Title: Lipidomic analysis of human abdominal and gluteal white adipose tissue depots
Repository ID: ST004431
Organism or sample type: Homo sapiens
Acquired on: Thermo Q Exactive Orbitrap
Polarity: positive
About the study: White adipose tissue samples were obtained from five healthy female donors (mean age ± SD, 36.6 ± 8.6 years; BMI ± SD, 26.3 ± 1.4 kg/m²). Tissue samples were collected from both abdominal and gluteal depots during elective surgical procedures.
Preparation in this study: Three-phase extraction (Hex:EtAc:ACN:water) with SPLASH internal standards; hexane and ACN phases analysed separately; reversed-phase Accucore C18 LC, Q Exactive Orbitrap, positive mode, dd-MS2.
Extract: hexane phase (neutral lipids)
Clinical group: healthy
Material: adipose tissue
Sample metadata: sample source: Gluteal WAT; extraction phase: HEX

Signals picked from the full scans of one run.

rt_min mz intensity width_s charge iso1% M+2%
18.92 806.802 1.1e6 10 - - -
18.92 597.487 7.5e5 18 - - -
18.92 295.227 4.3e5 34 - - -
18.92 544.457 3.9e5 37 - - -
18.92 332.331 2.9e5 352 - - -
18.96 850.784 5.9e5 13 1 58 -
18.96 942.807 5.0e5 31 - - -
18.96 419.247 4.1e5 34 - - -
18.96 399.251 2.7e5 24 - - -
19.00 941.704 1.2e6 16 1 53 -
19.00 970.785 1.1e6 10 1 80 -
19.00 827.658 1.0e6 26 1 60 -
19.00 535.473 9.4e5 18 - - -
19.00 894.803 6.5e5 16 - - -
19.00 801.639 5.8e5 10 - - -
19.00 300.290 4.1e5 39 - - -
19.00 424.363 3.5e5 29 - - -
19.00 423.199 2.9e5 16 - - -
19.00 311.222 2.3e5 24 - - -
19.05 313.143 5.4e5 42 - - -
19.05 419.316 3.5e5 18 - - -
19.05 343.296 3.4e5 16 - - -
19.05 430.914 3.3e5 16 - - -
19.05 618.349 2.9e5 16 - - -
19.05 259.154 2.9e5 31 - - -
19.09 509.457 6.4e5 13 - - -
19.09 383.204 4.4e5 37 - - -
19.09 940.799 4.2e5 16 - - -
19.09 297.243 2.3e5 13 - - -
19.13 279.159 5.8e5 26 - - -
19.13 488.395 5.3e5 47 - - -
19.13 913.807 4.6e5 13 - - -
19.13 906.701 3.9e5 10 - - -
19.13 986.702 3.7e5 10 - - -
19.13 267.196 3.1e5 13 - - -
19.13 273.168 2.7e5 13 - - -
19.13 362.926 2.1e5 10 - - -
19.18 945.720 9.2e5 18 - - -
19.18 879.679 9.0e5 21 1 76 -
19.18 355.285 3.5e5 34 - - -
19.18 517.429 2.8e5 24 - - -
19.22 998.814 1.3e6 10 1 59 -
19.22 418.244 1.1e6 408 - - -
19.22 937.802 9.3e5 34 - - -
19.22 664.455 4.2e5 42 - - -
19.27 862.776 1.2e6 21 - - -
19.27 728.517 4.6e5 18 - - -
19.27 284.331 4.1e5 44 - - -
19.27 394.353 4.0e5 24 - - -
19.27 396.367 2.8e5 21 - - -
19.31 311.258 3.8e5 10 - - -
19.40 880.737 1.4e6 13 - - -
19.40 873.606 1.2e6 10 - - -
19.40 339.289 4.5e5 26 - - -
19.44 804.717 1.2e6 13 - - -
19.48 803.717 1.2e6 16 - - -
19.57 903.797 1.4e6 18 - - -
19.57 868.688 1.4e6 34 - - -
19.57 846.912 1.0e6 10 - - -
19.70 920.829 1.1e6 23 - - -
19.74 496.445 7.9e5 29 - - -
19.74 842.667 6.4e5 21 - - -
19.74 551.504 6.1e5 23 - - -
19.74 526.431 5.3e5 16 - - -
19.83 871.939 9.7e5 24 - - -
19.88 857.752 7.2e5 16 - - -
19.88 312.363 5.5e5 42 - - -
19.92 807.729 1.2e6 18 - - -
19.92 596.438 5.8e5 36 - - -
19.96 589.521 8.2e5 13 - - -
19.96 916.794 7.9e5 23 - - -
19.96 959.731 5.2e5 18 - - -
19.96 423.200 2.1e5 18 - - -
20.01 907.700 1.1e6 13 1 70 -
20.01 778.730 1.0e6 23 1 60 -
20.01 819.730 6.6e5 18 - - -
20.01 482.406 4.6e5 31 - - -
20.05 561.489 1.2e6 23 1 49 -
20.05 854.763 9.7e5 29 - - -
20.05 752.714 8.1e5 16 - - -
20.05 640.465 3.9e5 18 - - -
20.05 419.248 3.1e5 23 - - -
20.05 313.144 2.7e5 18 - - -
20.09 901.725 1.4e6 10 - - -
20.09 509.457 1.2e6 13 - - -
20.09 804.744 9.3e5 21 - - -
20.09 845.745 8.0e5 36 - - -
20.09 362.226 5.1e5 34 - - -
20.09 587.505 5.1e5 18 - - -
20.09 512.417 3.4e5 16 - - -
20.14 829.667 1.0e6 10 1 45 -
20.14 843.744 9.2e5 13 - - -
20.14 917.757 8.2e5 13 - - -
20.14 332.331 3.7e5 21 - - -
20.18 997.742 1.3e6 16 1 53 -
20.18 516.427 8.6e5 34 - - -
20.18 488.395 7.1e5 24 - - -
20.18 537.488 6.8e5 23 - - -
20.18 468.390 3.2e5 31 - - -
20.22 962.818 7.7e5 18 1 88 -
20.22 552.412 7.3e5 44 - - -
20.22 272.259 5.1e5 52 - - -
20.22 279.159 4.6e5 16 - - -
20.48 921.725 1.4e6 13 - - -
20.48 339.290 4.1e5 29 - - -
20.66 873.951 1.1e6 21 - - -
20.70 859.764 1.2e6 16 - - -
20.74 843.687 8.7e5 24 - - -
20.83 848.903 1.4e6 11 - - -
20.83 853.790 9.6e5 24 - - -
20.88 804.746 1.2e6 21 - - -
20.88 313.274 7.1e5 24 - - -
20.88 263.238 4.5e5 29 - - -
20.92 957.786 1.3e6 24 - - -
20.92 870.704 1.1e6 16 - - -
20.96 817.668 6.9e5 13 - - -
20.96 922.730 5.8e5 18 - - -
20.96 272.259 5.0e5 31 - - -
21.01 452.322 7.3e5 34 - - -
21.01 378.249 6.7e5 31 - - -
21.05 947.738 1.1e6 21 - - -
21.05 508.385 5.7e5 42 - - -
21.05 362.226 4.1e5 21 - - -
21.09 870.790 4.6e5 10 - - -
21.09 833.744 4.1e5 10 - - -
21.09 512.416 3.8e5 10 - - -
21.09 313.144 3.4e5 18 - - -
21.14 884.807 8.7e5 21 1 83 -
21.14 516.427 8.5e5 31 - - -
21.14 1004.863 6.0e5 10 - - -
21.14 535.509 5.9e5 13 - - -
21.14 663.454 5.8e5 13 - - -
21.14 312.362 4.4e5 21 - - -
21.14 279.159 4.0e5 16 - - -
21.18 888.686 9.1e5 10 - - -
21.18 958.791 8.8e5 24 - - -
21.18 921.725 8.6e5 21 - - -
21.18 961.744 8.6e5 10 - - -
21.18 591.534 7.1e5 24 - - -
21.18 482.406 4.7e5 29 - - -
21.18 371.316 4.3e5 10 - - -
21.18 570.458 3.7e5 16 - - -
21.18 612.557 3.2e5 21 - - -
21.18 474.307 3.1e5 10 - - -
21.23 794.723 7.5e5 29 - - -
21.23 251.186 6.6e5 42 - - -
21.23 596.437 6.0e5 26 - - -
21.27 646.380 3.4e5 11 - - -
21.53 603.453 8.3e5 18 - - -
21.53 468.390 3.5e5 29 - - -
21.62 884.765 1.1e6 39 - - -
21.62 339.289 6.5e5 63 - - -
21.75 601.520 9.5e5 21 - - -
21.80 851.609 8.0e5 16 - - -
21.84 549.488 1.4e6 24 1 48 -
21.84 922.840 5.5e5 18 - - -
21.88 850.944 1.4e6 16 - - -
21.88 923.730 1.1e6 34 - - -
21.88 851.586 8.5e5 18 3 168 -
21.97 933.788 1.1e6 16 - - -
21.97 544.458 3.9e5 37 - - -
21.97 793.708 2.8e5 23 - - -
22.01 949.744 1.1e6 24 1 60 -
22.01 464.359 3.3e5 63 - - -
22.06 825.710 1.3e6 13 - - -
22.06 940.831 9.8e5 42 - - -
22.06 535.509 8.6e5 21 - - -
22.06 825.671 7.2e5 10 - - -
22.06 526.432 6.0e5 68 - - -
22.06 368.426 4.3e5 39 - - -
22.06 259.154 2.5e5 37 - - -
22.10 780.745 8.9e5 13 1 69 -
22.10 978.849 8.6e5 16 1 69 -
22.10 617.551 7.6e5 18 - - -
22.10 873.812 4.1e5 23 - - -
22.14 959.804 1.3e6 10 1 52 -
22.14 845.701 1.3e6 16 1 59 -
22.14 892.733 9.2e5 10 - - -
22.14 892.915 7.9e5 10 - - -
22.14 898.823 4.3e5 16 - - -
22.14 1007.884 3.5e5 24 - - -
22.14 284.332 3.1e5 71 - - -
22.14 636.557 2.8e5 29 - - -
22.19 839.750 1.0e6 29 1 61 -
22.19 796.740 7.6e5 29 - - -
22.19 509.494 7.5e5 10 - - -
22.19 968.865 7.3e5 16 - - -
22.19 610.542 5.1e5 657 - - -
22.19 640.464 4.3e5 42 - - -
22.19 596.438 4.1e5 257 - - -
22.19 468.390 3.8e5 26 - - -
22.19 383.204 2.3e5 13 - - -
22.23 791.750 1.1e6 10 1 39 -
22.23 818.725 4.4e5 26 - - -
22.23 279.232 3.6e5 34 - - -
22.23 419.316 3.0e5 24 - - -
22.23 728.519 2.9e5 24 - - -
22.23 304.155 2.4e5 18 - - -
22.27 937.743 8.6e5 18 - - -
22.27 874.823 8.5e5 13 1 52 -
22.27 872.808 8.4e5 29 - - -
22.27 841.730 6.0e5 10 - - -
22.27 313.274 5.5e5 73 - - -
22.27 329.005 5.0e5 29 - - -
22.27 300.290 3.5e5 97 - - -
22.27 311.222 2.5e5 29 - - -
22.27 618.348 2.1e5 24 - - -
22.27 430.914 1.9e5 18 - - -
22.32 885.728 1.2e6 18 1 50 -
22.32 794.724 7.4e5 341 1 41 -
22.32 537.525 7.2e5 21 - - -
22.32 309.228 3.2e5 39 - - -
22.32 496.422 3.1e5 29 - - -
22.32 283.263 3.0e5 13 - - -
22.32 452.396 2.9e5 37 - - -
22.32 269.211 2.7e5 37 - - -
22.32 556.442 2.5e5 18 - - -
22.32 600.468 2.4e5 16 - - -
22.36 864.871 1.3e6 13 1 47 -
22.36 820.776 1.1e6 16 1 44 -
22.36 563.504 6.4e5 29 - - -
22.36 1071.776 5.3e5 13 - - -
22.36 1002.901 5.3e5 13 - - -
22.36 986.914 3.8e5 13 - - -
22.36 297.243 2.4e5 31 - - -
22.40 961.822 1.4e6 16 1 82 -
22.40 931.002 1.2e6 13 - - -
22.40 970.881 6.5e5 21 1 72 -
22.40 993.763 4.6e5 16 - - -
22.40 1020.783 4.3e5 10 - - -
22.40 538.528 4.2e5 16 - - -
22.40 284.295 2.5e5 42 - - -
22.45 823.797 5.1e5 16 - - -
22.45 394.353 4.5e5 633 - - -
22.45 474.307 3.4e5 39 - - -
22.45 614.484 3.3e5 636 - - -
22.49 646.381 4.0e5 644 - - -
22.49 369.126 3.6e5 37 - - -
22.49 267.196 3.4e5 37 - - -
22.54 395.364 9.8e5 651 - - -
22.54 1045.764 7.3e5 18 - - -
22.62 903.953 9.9e5 16 - - -
22.62 905.086 9.0e5 13 - - -
22.67 976.884 1.2e6 19 1 55 -
22.67 552.412 5.3e5 169 - - -
22.71 865.767 5.5e5 32 - - -
22.71 327.253 1.9e5 32 - - -
22.76 822.792 1.4e6 11 1 46 -
22.76 540.448 3.4e5 24 - - -
22.80 938.853 1.4e6 13 1 72 -
22.80 863.793 7.4e5 11 - - -
22.84 950.874 8.0e5 16 - - -
22.84 362.226 4.7e5 79 - - -
22.84 420.333 3.1e5 87 - - -
22.89 452.395 3.3e5 588 - - -
22.89 584.473 2.3e5 18 - - -
22.93 839.750 8.0e5 16 - - -
22.93 640.464 5.1e5 18 - - -
22.93 399.251 3.5e5 24 - - -
22.98 970.882 1.2e6 45 1 75 -
22.98 941.727 7.1e5 21 - - -
22.98 1019.744 7.0e5 21 1 61 -
22.98 590.560 7.0e5 11 - - -
22.98 544.458 4.8e5 596 - - -
22.98 685.204 2.9e5 37 - - -
22.98 341.305 2.4e5 610 - - -
22.98 597.441 2.1e5 87 - - -
22.98 293.196 2.0e5 583 - - -
23.02 589.556 1.0e6 16 - - -
23.02 968.745 6.4e5 24 1 66 -
23.02 796.775 5.7e5 8 - - -
23.02 508.385 5.0e5 219 - - -
23.02 517.430 3.8e5 602 - - -
23.02 283.175 1.4e5 16 - - -
23.06 845.799 1.2e6 16 1 44 -
23.06 1008.893 6.6e5 26 1 75 -
23.06 312.363 6.5e5 583 1 26 -
23.06 575.504 4.0e5 26 - - -
23.06 592.540 3.3e5 29 - - -
23.06 943.853 2.5e5 24 - - -
23.06 810.753 1.9e5 21 - - -
23.06 271.227 1.9e5 40 - - -
23.11 848.809 1.2e6 16 1 59 -
23.11 424.364 4.7e5 583 - - -
23.11 1126.993 4.4e5 16 - - -
23.11 924.855 3.6e5 13 - - -
23.11 396.367 3.5e5 105 - - -
23.11 368.425 3.3e5 213 - - -
23.11 636.557 2.8e5 50 - - -
23.15 895.773 1.4e6 18 1 74 -
23.15 926.748 1.3e6 11 - - -
23.15 942.736 5.7e5 24 - - -
23.15 991.791 5.6e5 18 - - -
23.15 915.716 5.1e5 13 1 57 -
23.15 993.731 5.0e5 13 1 69 -
23.15 581.543 4.7e5 26 - - -
23.15 619.568 4.3e5 13 - - -
23.15 570.458 4.3e5 625 1 43 -
23.15 429.373 3.3e5 120 - - -
23.15 1100.976 2.9e5 16 - - -
23.15 927.820 2.3e5 24 - - -
23.20 939.779 7.5e5 18 1 89 -
23.20 591.572 5.5e5 21 - - -
23.20 664.458 4.3e5 641 - - -
23.20 419.248 3.8e5 570 - - -
23.20 813.733 3.5e5 16 - - -
23.20 684.490 3.0e5 197 - - -
23.20 354.285 2.4e5 578 - - -
23.20 981.764 1.7e5 11 - - -
23.20 401.218 1.5e5 82 - - -
23.20 553.415 1.5e5 161 - - -
23.24 564.544 1.3e6 24 - - -
23.24 874.824 8.8e5 16 1 72 -
23.24 949.821 5.4e5 26 - - -
23.24 980.864 5.3e5 13 - - -
23.24 674.412 2.0e5 573 - - -
23.24 982.767 1.9e5 21 - - -
23.24 659.598 1.8e5 26 - - -
23.24 903.748 1.5e5 18 - - -
23.24 760.221 1.5e5 13 - - -
23.24 340.293 1.3e5 21 - - -
23.28 979.809 1.3e6 16 1 65 32
23.28 821.743 8.4e5 370 - - -
23.28 950.824 5.3e5 18 - - -
23.28 1031.823 4.9e5 16 1 92 -
23.28 565.521 3.6e5 13 - - -
23.28 549.488 3.5e5 50 - - -
23.28 962.822 1.9e5 10 - - -
23.28 900.839 1.5e5 16 - - -
23.33 593.551 4.7e5 24 - - -
23.33 818.724 3.9e5 161 - - -
23.33 887.749 3.9e5 16 1 63 -
23.33 309.228 2.4e5 575 - - -
23.33 917.796 1.6e5 24 - - -
23.33 265.216 1.4e5 32 - - -
23.37 869.756 1.3e6 13 1 87 -
23.37 965.777 6.8e5 16 1 66 -
23.37 591.536 5.8e5 13 - - -
23.37 565.551 3.4e5 37 1 44 -
23.37 1033.764 2.3e5 10 - - -
23.37 955.748 2.0e5 10 - - -
23.42 914.856 1.3e6 34 1 68 -
23.42 413.267 1.1e6 37 - - -
23.42 556.443 2.7e5 591 - - -
23.42 945.822 2.7e5 13 1 86 -
23.42 844.741 2.7e5 210 - - -
23.42 834.756 2.6e5 137 - - -
23.42 987.835 2.5e5 18 - - -
23.42 422.883 2.0e5 11 - - -
23.42 826.777 1.8e5 109 - - -
23.42 724.611 1.3e5 18 - - -
23.42 437.876 1.2e5 13 - - -
23.46 820.740 1.3e6 341 - - -
23.46 940.869 1.2e6 18 1 74 25
23.46 847.759 1.1e6 156 - - -
23.46 1010.911 1.0e6 26 1 72 -
23.46 855.777 3.6e5 11 - - -
23.46 966.886 2.9e5 32 - - -
23.46 686.203 1.9e5 575 - - -
23.46 299.258 1.8e5 40 - - -
23.50 516.427 9.8e5 597 - - -
23.50 658.511 2.3e5 575 - - -
23.50 851.709 2.2e5 34 - - -
23.50 1159.981 2.1e5 40 1 96 -
23.50 681.484 2.0e5 205 - - -
23.50 313.237 1.5e5 40 - - -
23.50 760.825 1.3e5 16 - - -
23.55 1155.028 7.3e5 40 1 86 -
23.55 793.763 6.8e5 13 1 42 -
23.55 631.567 6.7e5 16 - - -
23.55 1004.917 5.5e5 21 1 82 -
23.55 628.552 2.2e5 37 - - -
23.55 728.517 2.1e5 180 - - -
23.55 342.374 1.9e5 578 - - -
23.59 876.839 1.4e6 18 1 70 -
23.59 995.782 8.2e5 21 - - -
23.59 1073.790 7.9e5 16 1 68 26
23.59 1102.999 4.8e5 18 1 59 -
23.59 447.279 3.7e5 638 - - -
23.59 1063.770 3.5e5 13 - - -
23.59 1131.758 2.7e5 13 - - -
23.59 998.781 2.5e5 29 - - -
23.59 989.932 2.5e5 21 - - -
23.59 700.255 1.9e5 37 - - -
23.59 902.855 1.9e5 13 1 75 -
23.59 644.496 1.4e5 13 - - -
23.64 633.583 1.4e6 21 1 46 -
23.64 975.912 6.4e5 21 - - -
23.64 1022.791 6.2e5 19 - - -
23.64 796.739 5.3e5 63 1 52 -
23.64 1141.788 5.0e5 19 1 74 -
23.64 604.539 5.0e5 19 - - -
23.64 1181.048 4.3e5 19 1 71 -
23.64 1023.808 3.5e5 21 - - -
23.64 1036.925 2.4e5 26 - - -
23.64 766.693 2.1e5 328 - - -
23.68 1129.013 7.9e5 37 1 70 -
23.68 824.807 6.7e5 13 1 54 -
23.68 819.729 2.5e5 126 - - -
23.68 545.461 1.7e5 565 - - -
